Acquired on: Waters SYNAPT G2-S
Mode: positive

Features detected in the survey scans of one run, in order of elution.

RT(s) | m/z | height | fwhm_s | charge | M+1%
328 | 463.236 | 3.0e3 | 25 | - | -
328 | 468.279 | 2.4e3 | 39 | - | -
328 | 645.294 | 2.1e3 | 51 | - | -
328 | 541.286 | 1.9e3 | 42 | - | -
328 | 197.128 | 1.9e3 | 44 | - | -
328 | 617.307 | 1.8e3 | 39 | - | -
328 | 662.133 | 1.5e3 | 35 | - | -
328 | 565.292 | 1.5e3 | 33 | - | -
328 | 643.293 | 1.3e3 | 30 | - | -
328 | 542.257 | 1.2e3 | 39 | - | -
328 | 569.298 | 1.2e3 | 39 | - | -
328 | 610.270 | 1.1e3 | 34 | - | -
332 | 246.123 | 6.7e3 | 21 | - | -
332 | 502.755 | 4.4e3 | 30 | - | -
332 | 582.303 | 3.4e3 | 39 | - | -
332 | 640.328 | 3.2e3 | 30 | - | -
332 | 521.272 | 2.7e3 | 55 | - | -
332 | 569.288 | 2.5e3 | 39 | - | -
332 | 759.392 | 1.9e3 | 17 | - | -
332 | 474.248 | 1.7e3 | 42 | - | -
332 | 649.829 | 1.2e3 | 17 | - | -
332 | 621.296 | 1.1e3 | 39 | - | -
337 | 582.295 | 7.3e3 | 42 | - | -
337 | 541.261 | 5.6e3 | 17 | - | -
337 | 590.301 | 4.6e3 | 30 | - | -
337 | 562.287 | 3.4e3 | 34 | 1 | 59
337 | 521.261 | 1.9e3 | 98 | - | -
337 | 599.613 | 1.6e3 | 51 | 3 | 139
337 | 526.263 | 1.3e3 | 26 | - | -
337 | 490.246 | 1.2e3 | 42 | - | -
341 | 553.256 | 7.0e3 | 35 | - | -
341 | 407.225 | 6.5e3 | 14 | - | -
341 | 540.277 | 6.0e3 | 30 | - | -
341 | 393.209 | 5.1e3 | 30 | - | -
341 | 530.267 | 4.8e3 | 30 | - | -
341 | 583.324 | 4.3e3 | 14 | - | -
341 | 603.448 | 3.8e3 | 44 | - | -
341 | 130.967 | 3.1e3 | 361 | - | -
341 | 558.283 | 1.8e3 | 42 | - | -
341 | 600.303 | 1.4e3 | 38 | - | -
341 | 761.367 | 1.0e3 | 35 | - | -
346 | 520.278 | 4.7e3 | 47 | - | -
346 | 586.291 | 3.7e3 | 38 | - | -
346 | 503.256 | 2.5e3 | 42 | - | -
346 | 727.343 | 1.4e3 | 30 | - | -
346 | 537.275 | 1.3e3 | 26 | - | -
346 | 214.916 | 1.1e3 | 44 | - | -
346 | 523.258 | 1.1e3 | 26 | - | -
350 | 493.764 | 1.1e4 | 12 | 2 | 69
350 | 584.291 | 8.2e3 | 21 | - | -
350 | 658.350 | 5.4e3 | 12 | - | -
350 | 491.244 | 3.1e3 | 77 | - | -
350 | 600.289 | 2.9e3 | 81 | - | -
350 | 653.312 | 1.8e3 | 38 | - | -
350 | 195.912 | 1.8e3 | 182 | - | -
350 | 638.312 | 1.7e3 | 60 | - | -
350 | 625.315 | 1.6e3 | 35 | - | -
355 | 561.281 | 1.1e4 | 16 | 2 | 47
355 | 572.272 | 7.8e3 | 16 | - | -
355 | 830.122 | 7.1e3 | 38 | 1 | 28
355 | 583.262 | 6.6e3 | 16 | 2 | 43
355 | 824.106 | 5.5e3 | 47 | - | -
355 | 550.276 | 3.7e3 | 25 | - | -
355 | 575.295 | 3.3e3 | 30 | - | -
355 | 420.039 | 3.3e3 | 21 | - | -
355 | 477.046 | 2.9e3 | 42 | - | -
355 | 412.557 | 2.4e3 | 47 | - | -
355 | 603.652 | 2.2e3 | 51 | - | -
355 | 532.270 | 1.7e3 | 38 | - | -
355 | 527.587 | 1.6e3 | 21 | - | -
355 | 513.255 | 1.4e3 | 56 | - | -
355 | 528.256 | 1.4e3 | 60 | - | -
358 | 307.079 | 1.0e4 | 51 | - | -
358 | 829.426 | 8.8e3 | 25 | - | -
358 | 839.072 | 7.0e3 | 51 | 1 | 75
358 | 659.334 | 6.6e3 | 26 | - | -
358 | 594.253 | 6.5e3 | 17 | - | -
358 | 681.352 | 6.5e3 | 33 | - | -
358 | 405.612 | 5.5e3 | 25 | - | -
358 | 771.329 | 3.8e3 | 26 | - | -
358 | 665.336 | 3.6e3 | 38 | - | -
358 | 527.280 | 2.0e3 | 35 | - | -
358 | 632.323 | 1.9e3 | 46 | - | -
358 | 628.328 | 1.8e3 | 42 | - | -
358 | 670.325 | 1.6e3 | 63 | - | -
358 | 139.988 | 1.6e3 | 149 | - | -
358 | 519.278 | 1.5e3 | 38 | - | -
358 | 547.294 | 1.4e3 | 35 | - | -
358 | 711.341 | 1.3e3 | 21 | - | -
358 | 529.282 | 1.3e3 | 33 | - | -
362 | 678.287 | 9.9e3 | 16 | - | -
362 | 654.333 | 7.2e3 | 12 | - | -
362 | 471.225 | 3.7e3 | 16 | - | -
362 | 603.247 | 3.1e3 | 26 | - | -
362 | 589.292 | 2.4e3 | 26 | - | -
362 | 562.300 | 2.2e3 | 42 | - | -
362 | 641.317 | 1.9e3 | 30 | - | -
362 | 515.279 | 1.5e3 | 25 | - | -
367 | 684.671 | 7.5e3 | 17 | 3 | 129
367 | 457.188 | 6.2e3 | 14 | - | -
